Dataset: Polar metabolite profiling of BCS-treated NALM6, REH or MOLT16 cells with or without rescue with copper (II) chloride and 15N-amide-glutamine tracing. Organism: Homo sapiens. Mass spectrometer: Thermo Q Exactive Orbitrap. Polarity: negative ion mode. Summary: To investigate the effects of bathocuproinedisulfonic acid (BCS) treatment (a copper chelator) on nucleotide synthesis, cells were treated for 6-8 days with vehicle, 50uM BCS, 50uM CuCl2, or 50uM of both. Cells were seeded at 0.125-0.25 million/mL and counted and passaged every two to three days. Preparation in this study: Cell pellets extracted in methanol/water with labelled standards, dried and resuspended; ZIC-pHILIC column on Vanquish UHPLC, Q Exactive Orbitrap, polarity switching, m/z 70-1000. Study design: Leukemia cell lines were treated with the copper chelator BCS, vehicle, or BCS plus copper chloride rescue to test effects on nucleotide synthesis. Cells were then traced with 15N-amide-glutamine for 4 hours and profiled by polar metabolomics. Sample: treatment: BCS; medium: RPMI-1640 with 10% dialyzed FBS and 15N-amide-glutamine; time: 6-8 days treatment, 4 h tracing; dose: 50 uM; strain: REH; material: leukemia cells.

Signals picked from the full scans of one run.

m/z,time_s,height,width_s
354.893,1145,1.7e5,3
383.890,1145,1.6e5,13
356.885,1145,1.5e5,21
641.777,1145,1.4e5,19
85.752,1145,1.4e5,9
696.772,1146,4.2e5,19
387.879,1146,2.3e5,3
844.722,1146,2.2e6,22
203.988,1146,1.8e6,30
758.754,1146,1.2e6,19
666.282,1146,1.1e6,19
754.083,1146,1.1e6,20
860.047,1146,9.7e5,28
732.093,1146,8.6e5,17
739.260,1146,8.1e5,22
296.919,1146,6.1e5,23
163.996,1146,5.8e5,28
392.855,1146,5.7e5,19
124.973,1146,5.0e5,33
845.225,1146,4.9e5,17
825.228,1146,4.6e5,23
402.885,1146,3.7e5,21
898.206,1146,3.6e5,17
692.783,1146,2.8e5,19
648.119,1146,2.5e5,4
91.638,1146,2.5e5,23
73.978,1146,2.3e5,6
439.863,1146,2.3e5,4
76.200,1146,2.2e5,6
683.775,1146,2.2e5,13
375.870,1146,2.2e5,13
100.219,1146,2.2e5,20
694.760,1146,2.1e5,12
254.929,1146,1.8e5,6
401.084,1146,1.7e5,3
931.024,1146,1.7e5,6
412.887,1146,1.6e5,7
498.820,1147,1.7e5,14
877.708,1148,2.1e6,19
82.975,1148,1.6e6,22
507.836,1148,1.3e6,25
983.673,1148,1.1e6,14
633.296,1148,1.1e6,17
686.278,1148,9.7e5,17
228.921,1148,9.0e5,30
719.264,1148,9.0e5,20
613.299,1148,8.8e5,21
970.683,1148,7.8e5,25
683.441,1148,7.4e5,20
134.975,1148,5.5e5,33
334.913,1148,5.5e5,4
878.210,1148,4.6e5,16
789.739,1148,3.9e5,9
229.024,1148,3.8e5,15
548.831,1148,3.6e5,20
966.012,1148,3.4e5,22
458.828,1148,3.2e5,19
225.970,1148,3.0e5,11
620.813,1148,2.5e5,10
527.831,1148,2.4e5,7
243.980,1148,2.2e5,16
295.037,1148,2.2e5,13
673.796,1148,2.2e5,12
165.021,1148,2.0e5,9
790.073,1148,1.9e5,13
82.087,1148,1.8e5,14
83.726,1148,1.8e5,28
137.037,1148,1.7e5,6
416.900,1149,1.1e6,26
362.892,1149,5.0e5,22
354.860,1149,2.0e5,17
204.972,1149,2.3e6,30
189.944,1149,1.4e6,29
296.908,1149,1.3e6,26
480.854,1149,1.1e6,22
950.687,1149,1.0e6,19
864.719,1149,9.5e5,19
162.968,1149,8.7e5,12
838.057,1149,8.5e5,42
246.899,1149,8.3e5,27
286.891,1149,6.7e5,26
895.369,1149,6.3e5,28
190.956,1149,6.1e5,30
167.962,1149,5.3e5,30
124.003,1149,4.1e5,9
82.973,1149,3.7e5,20
228.916,1149,3.6e5,9
468.856,1149,3.3e5,17
767.748,1149,2.5e5,10
335.398,1149,2.3e5,14
100.002,1149,2.1e5,12
101.990,1149,2.0e5,17
367.859,1149,1.7e5,12
268.937,1149,1.5e5,13
375.923,1150,4.6e5,22
400.904,1150,2.9e5,20
272.922,1151,1.8e6,9
310.936,1151,1.5e6,28
767.414,1151,8.4e5,22
123.972,1151,6.4e5,32
164.979,1151,5.8e5,36
91.640,1151,5.8e5,22
944.021,1151,4.7e5,32
168.963,1151,3.4e5,32
188.949,1151,3.3e5,9
188.957,1151,3.1e5,9
653.797,1151,2.8e5,19
150.964,1151,2.7e5,32
661.450,1151,2.4e5,6
334.733,1151,2.3e5,12
220.920,1151,2.2e5,9
294.926,1151,1.8e5,10
417.863,1151,1.7e5,12
478.858,1152,1.4e5,16
789.404,1152,1.1e6,33
228.923,1152,7.6e5,23
873.378,1152,7.1e5,26
633.796,1152,5.8e5,18
334.913,1152,4.1e5,10
343.897,1152,3.5e5,26
246.943,1152,3.0e5,5
369.386,1152,2.2e5,3
140.935,1152,2.0e5,19
116.964,1152,1.8e5,19
162.955,1154,7.7e5,10
185.977,1154,4.7e5,30
772.747,1154,4.1e5,19
334.880,1154,3.8e5,23
229.025,1154,3.1e5,10
878.711,1154,2.6e5,9
295.039,1154,1.9e5,9
268.910,1154,1.6e5,26
76.200,1154,1.6e5,9
74.962,1154,1.5e5,6
387.879,1154,1.4e5,3
335.061,1155,1.7e5,10
228.917,1155,2.7e5,7
895.704,1155,2.2e5,6
79.865,1155,2.0e5,7
402.372,1155,1.8e5,4
123.005,1155,1.7e5,9
270.962,1155,1.7e5,25
228.951,1155,1.5e5,3
364.881,1155,1.5e5,8
189.010,1155,1.4e5,13
162.969,1156,7.9e5,12
122.974,1156,3.3e5,12
188.932,1156,3.1e5,12
873.714,1156,2.3e5,14
384.876,1156,1.8e5,10
162.907,1159,3.2e5,13
124.003,1159,3.2e5,4
860.382,1159,2.8e5,9
866.718,1159,1.9e5,6
188.957,1159,1.6e5,10
240.951,1159,1.5e5,4
122.934,1159,1.4e5,7
754.418,1161,2.2e5,13
200.959,1161,2.2e5,40
931.192,1161,1.5e5,12
228.917,1162,1.7e5,6
760.751,1162,1.6e5,10
838.392,1164,1.7e5,10
803.403,1164,1.5e5,7
99.009,1165,3.5e5,38
266.930,1165,3.0e5,35
979.343,1167,1.9e5,12
122.973,1167,1.6e5,6
803.070,1167,1.5e5,13
214.000,1168,1.8e5,28
789.739,1168,1.6e5,10
739.761,1170,1.4e5,7
772.744,1173,1.4e5,15
746.746,1174,3.2e5,9
794.729,1174,1.7e5,6
808.062,1174,1.5e5,9
830.051,1174,1.4e5,10
140.980,1176,1.1e6,9
135.032,1176,6.9e5,17
640.781,1176,3.2e5,7
673.767,1176,3.2e5,7
779.731,1176,2.4e5,9
799.728,1176,2.0e5,9
587.799,1176,1.9e5,7
852.712,1176,1.8e5,12
832.713,1176,1.7e5,10
885.696,1176,1.4e5,7
693.763,1177,3.2e5,9
620.785,1177,2.9e5,8
567.803,1177,2.1e5,9
840.701,1177,4.5e5,8
375.870,1177,3.7e5,9
726.749,1177,3.4e5,9
946.665,1177,3.1e5,9
754.732,1177,1.5e5,8
787.718,1177,1.5e5,8
648.768,1178,1.8e5,6
408.856,1179,6.2e5,9
628.772,1179,4.1e5,9
734.736,1179,3.6e5,8
701.750,1179,2.3e5,8
962.639,1179,1.6e5,8
355.874,1180,4.6e5,9
562.800,1180,2.8e5,9
681.754,1180,1.6e5,6
595.786,1180,1.4e5,6
416.843,1180,1.7e6,9
350.871,1180,1.6e6,11
456.835,1180,7.5e5,11
522.807,1180,4.7e5,11
856.674,1180,2.7e5,8
636.759,1180,1.8e5,6
383.857,1180,1.7e5,8
603.773,1180,1.6e5,5
709.737,1180,1.5e5,6
689.741,1180,1.4e5,6
310.878,1181,2.0e6,12
363.861,1181,2.0e5,9
697.728,1181,1.4e5,6
644.746,1182,2.9e5,8
750.710,1182,1.9e5,8
872.649,1182,1.8e5,8
284.899,1182,1.5e5,12
538.781,1183,3.3e5,9
424.830,1183,2.5e5,8
578.774,1183,1.7e5,8
472.809,1183,4.8e5,9
766.684,1183,1.4e5,8
432.817,1184,9.7e5,9
660.720,1184,2.2e5,6
246.905,1184,2.0e5,14
594.748,1184,1.4e5,9
366.845,1185,1.1e6,12
554.755,1185,3.1e5,9
488.783,1186,3.8e5,11
676.694,1186,1.5e5,8
328.850,1187,2.0e5,14
448.791,1188,7.9e5,11
692.667,1188,1.4e5,8
570.729,1189,2.4e5,12
118.959,1194,6.5e5,12
